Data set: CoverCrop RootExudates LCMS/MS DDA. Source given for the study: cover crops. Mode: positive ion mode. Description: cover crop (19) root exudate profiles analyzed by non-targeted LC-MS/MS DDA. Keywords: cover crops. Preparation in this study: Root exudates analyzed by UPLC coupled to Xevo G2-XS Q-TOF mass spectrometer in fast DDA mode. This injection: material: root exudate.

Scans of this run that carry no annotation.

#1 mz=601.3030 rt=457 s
101.066 <0.358>
198.092 <0.505>
200.120 <0.432>
207.070 <0.747>
217.106 <0.368>
263.140 <0.452>
264.141 <0.379>
301.179 <0.726>
319.173 <0.600>
343.712 <0.894>
363.854 <0.326>
421.166 <0.358>
429.748 <0.347>
461.046 <0.326>
474.223 <0.463>
507.288 <0.432>
559.221 <0.652>
565.272 <0.537>
566.807 <1.000>
572.325 <0.421>
572.787 <0.652>
593.327 <0.652>

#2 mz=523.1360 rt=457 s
109.110 <0.079>
112.121 <0.051>
179.039 <0.075>
207.062 <0.131>
227.134 <0.051>
229.049 <0.325>
240.106 <0.060>
251.160 <0.049>
279.094 <0.050>
337.885 <0.043>
385.163 <0.070>
403.101 <1.000>
404.111 <0.161>
410.150 <0.044>
430.233 <0.051>
442.665 <0.046>
451.088 <0.056>
451.111 <0.044>
452.105 <0.071>
487.251 <0.057>
506.371 <0.053>
523.130 <0.072>

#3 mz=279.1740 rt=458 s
83.087 <0.044>
98.023 <0.297>
180.099 <0.060>
180.108 <0.067>
201.047 <1.000>
202.054 <0.092>

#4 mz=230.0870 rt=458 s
102.031 <0.046>
102.041 <0.059>
130.030 <1.000>
130.067 <0.089>
131.034 <0.058>
131.049 <0.074>
148.040 <0.358>
148.075 <0.234>

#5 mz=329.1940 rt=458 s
130.028 <0.144>
130.037 <0.073>
148.040 <1.000>
230.121 <0.127>

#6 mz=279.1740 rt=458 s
98.023 <0.142>
98.028 <0.066>
180.107 <0.066>
201.047 <1.000>
202.050 <0.107>

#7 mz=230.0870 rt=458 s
102.042 <0.060>
125.067 <0.043>
130.028 <1.000>
130.061 <0.040>
130.067 <0.092>
131.036 <0.127>
131.053 <0.049>
140.065 <0.041>
148.033 <0.101>
148.043 <0.328>
148.071 <0.076>
148.079 <0.313>
149.081 <0.051>

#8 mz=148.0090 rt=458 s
65.038 <0.064>
75.027 <0.112>
91.061 <0.052>
102.035 <1.000>
102.042 <0.198>
103.055 <0.086>
130.031 <0.317>
130.070 <0.044>

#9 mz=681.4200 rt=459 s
184.075 <0.847>
207.068 <0.447>
210.136 <0.423>
215.094 <0.659>
252.119 <0.388>
383.908 <0.341>
394.189 <0.306>
413.135 <0.616>
413.991 <0.282>
416.194 <0.553>
439.102 <0.294>
459.253 <0.506>
467.101 <0.612>
489.343 <1.000>
574.460 <0.306>
599.277 <0.329>
614.239 <0.412>
618.320 <0.353>
625.855 <0.306>
628.491 <0.294>
650.493 <0.388>
664.208 <0.506>

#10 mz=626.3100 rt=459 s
118.001 <0.260>
149.024 <0.531>
207.066 <0.500>
253.139 <0.271>
259.156 <0.323>
267.124 <0.271>
316.128 <0.333>
406.302 <0.500>
433.248 <0.396>
462.204 <0.344>
469.092 <0.281>
488.264 <0.583>
492.208 <0.302>
543.221 <1.000>
545.098 <0.593>
566.323 <0.385>
575.693 <0.302>
585.292 <0.312>
589.294 <0.375>
598.330 <0.490>
600.322 <0.375>
617.279 <0.635>

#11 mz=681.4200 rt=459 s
174.024 <0.246>
207.067 <0.543>
233.056 <0.246>
261.135 <0.266>
265.111 <1.000>
283.092 <0.451>
355.206 <0.307>
368.656 <0.246>
381.145 <0.277>
389.230 <0.277>
414.124 <0.246>
447.977 <0.246>
453.125 <0.287>
463.667 <0.307>
526.252 <0.400>
574.252 <0.266>
583.267 <0.543>
599.993 <0.338>
640.970 <0.328>
653.359 <0.471>
670.824 <0.297>
676.864 <0.389>

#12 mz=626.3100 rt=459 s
189.062 <0.531>
193.077 <0.612>
207.061 <0.918>
213.108 <1.000>
215.130 <0.775>
229.066 <0.551>
247.101 <0.510>
277.074 <0.877>
342.050 <0.592>
345.080 <0.551>
464.378 <0.592>
467.249 <0.592>
494.286 <0.531>
503.564 <0.531>
534.031 <0.592>
555.166 <0.612>
574.703 <0.551>
585.145 <0.531>
585.190 <0.571>
589.287 <0.531>
609.333 <0.571>
615.238 <0.633>

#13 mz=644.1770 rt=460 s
79.059 <0.338>
207.070 <0.404>
215.099 <0.168>
229.044 <0.379>
229.062 <0.176>
230.052 <0.335>
230.066 <0.115>
265.093 <0.137>
265.107 <1.000>
297.050 <0.124>
303.197 <0.154>
355.081 <0.113>
413.129 <0.411>
421.064 <0.198>
423.238 <0.170>
436.112 <0.157>
438.103 <0.165>
462.351 <0.170>
471.155 <0.115>
501.462 <0.137>
521.159 <0.129>
563.227 <0.118>

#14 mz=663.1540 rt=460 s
207.061 <0.084>
222.152 <0.165>
230.053 <0.082>
251.054 <0.500>
265.102 <0.090>
314.112 <0.084>
323.147 <0.093>
355.079 <0.110>
413.120 <0.084>
413.376 <0.165>
457.109 <0.160>
461.276 <0.078>
476.132 <0.074>
519.288 <0.076>
536.166 <0.074>
587.116 <1.000>
588.126 <0.464>
617.115 <0.160>
631.136 <0.274>
631.158 <0.082>
632.136 <0.108>
632.152 <0.092>

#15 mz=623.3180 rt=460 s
133.085 <0.339>
152.114 <0.487>
198.069 <0.349>
207.065 <0.490>
207.072 <1.000>
213.075 <0.624>
234.193 <0.381>
237.143 <0.360>
245.120 <0.360>
261.114 <0.349>
361.143 <0.879>
425.111 <0.349>
436.230 <0.339>
455.094 <0.508>
507.178 <0.392>
526.520 <0.318>
538.246 <0.318>
564.337 <0.413>
594.816 <0.434>
605.401 <0.328>
606.255 <0.328>
607.343 <0.614>

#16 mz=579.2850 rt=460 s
121.035 <0.095>
149.023 <0.086>
201.034 <0.064>
207.058 <0.204>
207.069 <0.381>
215.127 <0.064>
229.042 <0.112>
237.135 <0.085>
265.111 <0.088>
291.211 <0.076>
301.075 <0.066>
331.276 <0.067>
397.161 <0.085>
423.729 <0.071>
480.271 <0.067>
482.217 <0.100>
488.305 <0.086>
536.298 <0.138>
549.305 <0.228>
551.282 <0.183>
570.300 <0.121>
579.287 <1.000>

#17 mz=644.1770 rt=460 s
99.013 <0.402>
133.083 <0.465>
185.079 <0.323>
204.106 <0.291>
207.056 <0.639>
207.072 <0.690>
215.094 <0.291>
229.067 <0.961>
230.055 <0.741>
230.062 <0.293>
265.107 <0.874>
270.105 <0.400>
306.153 <0.441>
355.084 <0.536>
404.106 <0.315>
413.129 <1.000>
437.112 <0.347>
470.110 <0.394>
471.189 <0.565>
542.710 <0.347>
587.185 <0.369>
636.821 <0.378>

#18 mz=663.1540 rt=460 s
115.057 <0.111>
171.066 <0.122>
171.074 <0.337>
189.068 <0.098>
207.056 <0.103>
207.065 <0.186>
229.053 <0.159>
251.051 <0.185>
306.111 <0.101>
329.102 <0.104>
342.080 <0.218>
413.128 <0.196>
414.134 <0.127>
439.121 <0.133>
457.085 <0.096>
532.292 <0.098>
565.287 <0.170>
576.779 <0.104>
587.116 <1.000>
588.125 <0.379>
601.261 <0.093>
631.160 <0.273>

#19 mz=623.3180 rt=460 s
149.024 <0.540>
174.078 <0.432>
210.156 <0.432>
212.099 <0.595>
213.086 <0.933>
290.127 <0.459>
323.147 <0.567>
328.160 <0.527>
381.132 <0.513>
389.179 <0.487>
397.213 <0.608>
409.143 <0.432>
418.060 <0.635>
444.347 <1.000>
472.195 <0.905>
481.016 <0.432>
505.144 <0.567>
509.274 <0.446>
519.284 <0.838>
606.230 <0.527>
607.270 <0.635>
614.836 <0.432>

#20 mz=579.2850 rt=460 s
133.092 <0.219>
149.024 <0.839>
201.132 <0.230>
207.064 <1.000>
208.075 <0.150>
265.111 <0.267>
265.134 <0.278>
309.163 <0.257>
367.082 <0.235>
377.281 <0.251>
389.172 <0.176>
399.217 <0.219>
413.283 <0.203>
419.241 <0.155>
421.138 <0.203>
436.288 <0.160>
454.159 <0.225>
462.299 <0.396>
490.247 <0.241>
535.777 <0.214>
547.313 <0.160>
563.276 <0.257>

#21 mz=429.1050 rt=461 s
136.061 <0.069>
154.063 <0.049>
158.094 <0.050>
223.075 <0.051>
247.062 <0.061>
247.106 <0.045>
248.103 <0.066>
258.198 <0.045>
269.141 <0.045>
281.116 <1.000>
282.118 <0.113>
291.066 <0.070>
348.213 <0.043>
389.217 <0.071>
396.684 <0.046>
417.195 <0.073>

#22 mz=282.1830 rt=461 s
83.089 <0.454>
86.102 <0.571>
93.068 <0.506>
105.034 <0.558>
105.041 <0.467>
121.104 <0.532>
134.096 <0.831>
135.117 <1.000>
163.112 <0.922>
164.147 <0.649>
185.067 <0.571>
193.105 <0.467>
199.091 <0.467>
209.092 <0.610>
209.139 <0.442>
211.142 <0.545>
219.075 <0.519>
224.152 <0.415>
226.058 <0.480>
268.158 <0.480>
271.088 <0.727>
282.183 <0.766>

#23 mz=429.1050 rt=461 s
91.057 <0.045>
133.070 <0.048>
149.031 <0.092>
157.085 <0.066>
179.041 <0.048>
184.139 <0.048>
187.050 <0.077>
189.027 <0.086>
197.117 <0.069>
202.142 <0.051>
237.041 <0.050>
247.053 <0.066>
252.075 <0.095>
259.098 <0.045>
265.100 <0.109>
281.118 <1.000>
282.112 <0.047>
282.125 <0.105>
318.135 <0.048>
319.271 <0.067>
348.108 <0.064>
394.191 <0.050>

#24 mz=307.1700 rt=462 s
83.084 <0.076>
97.076 <0.082>
105.073 <0.095>
126.026 <0.259>
137.098 <0.110>
143.043 <1.000>
143.053 <0.592>
149.023 <0.085>
151.118 <0.129>
159.088 <0.095>
169.095 <0.088>
171.116 <0.186>
173.057 <0.177>
194.070 <0.076>
216.123 <0.183>
218.115 <0.123>
223.056 <0.076>
233.158 <0.082>
249.078 <0.085>
262.220 <0.199>
271.202 <0.120>
289.257 <0.082>

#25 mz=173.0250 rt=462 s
77.041 <0.490>
77.046 <0.145>
91.052 <0.051>
103.050 <0.046>
105.035 <1.000>
106.035 <0.062>
110.083 <0.075>
115.055 <0.182>
116.061 <0.049>
117.078 <0.092>
118.078 <0.051>
127.051 <0.072>
128.061 <0.118>
129.054 <0.046>
130.074 <0.057>
131.055 <0.054>
131.995 <0.046>
143.085 <0.085>
144.089 <0.062>
157.104 <0.057>
158.071 <0.046>
158.112 <0.100>

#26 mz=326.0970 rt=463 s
105.033 <0.552>
105.040 <0.156>
171.113 <0.059>
173.055 <0.568>
215.108 <0.110>
243.102 <0.049>
253.055 <1.000>
254.057 <0.161>
257.116 <0.052>
281.040 <0.042>
296.117 <0.153>
313.075 <0.292>
314.088 <0.048>

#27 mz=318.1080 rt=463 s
105.034 <1.000>
105.040 <0.268>
143.084 <0.152>
145.050 <0.096>
145.094 <0.154>
169.098 <0.098>
193.089 <0.087>
198.107 <0.100>
221.080 <0.114>
225.089 <0.208>
231.080 <0.087>
237.080 <0.638>
239.099 <0.093>
240.086 <0.106>
253.108 <0.091>
267.081 <0.112>
269.100 <0.430>
270.121 <0.130>
271.106 <0.245>
297.096 <0.357>
298.104 <0.108>
299.116 <0.174>

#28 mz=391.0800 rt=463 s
69.073 <0.056>
180.075 <0.093>
205.202 <0.040>
210.079 <0.065>
214.026 <0.045>
215.037 <0.051>
215.152 <0.050>
245.052 <0.054>
245.092 <0.055>
251.132 <0.046>
253.055 <1.000>
254.059 <0.173>
254.766 <0.040>
265.067 <0.049>
279.101 <0.061>
285.085 <0.044>
287.107 <0.052>
313.071 <0.374>
313.085 <0.550>
314.076 <0.089>
350.121 <0.048>
378.903 <0.045>

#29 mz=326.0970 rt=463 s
77.039 <0.047>
105.034 <0.574>
106.034 <0.044>
143.045 <0.050>
169.102 <0.042>
171.119 <0.097>
173.054 <0.779>
201.095 <0.069>
215.105 <0.071>
225.043 <0.041>
253.054 <1.000>
254.059 <0.102>
255.066 <0.094>
257.118 <0.066>
266.101 <0.054>
280.108 <0.047>
281.046 <0.047>
285.096 <0.043>
296.117 <0.191>
313.064 <0.073>
313.078 <0.213>
314.080 <0.043>

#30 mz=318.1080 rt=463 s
77.042 <0.185>
105.035 <1.000>
106.038 <0.090>
129.076 <0.149>
155.052 <0.181>
155.070 <0.105>
155.081 <0.093>
165.073 <0.213>
169.104 <0.288>
197.099 <0.182>
215.113 <0.172>
227.053 <0.118>
229.070 <0.100>
237.078 <0.301>
239.085 <0.118>
265.073 <0.206>
269.102 <0.400>
269.125 <0.111>
271.103 <0.277>
297.099 <0.407>
297.109 <0.144>
298.113 <0.095>
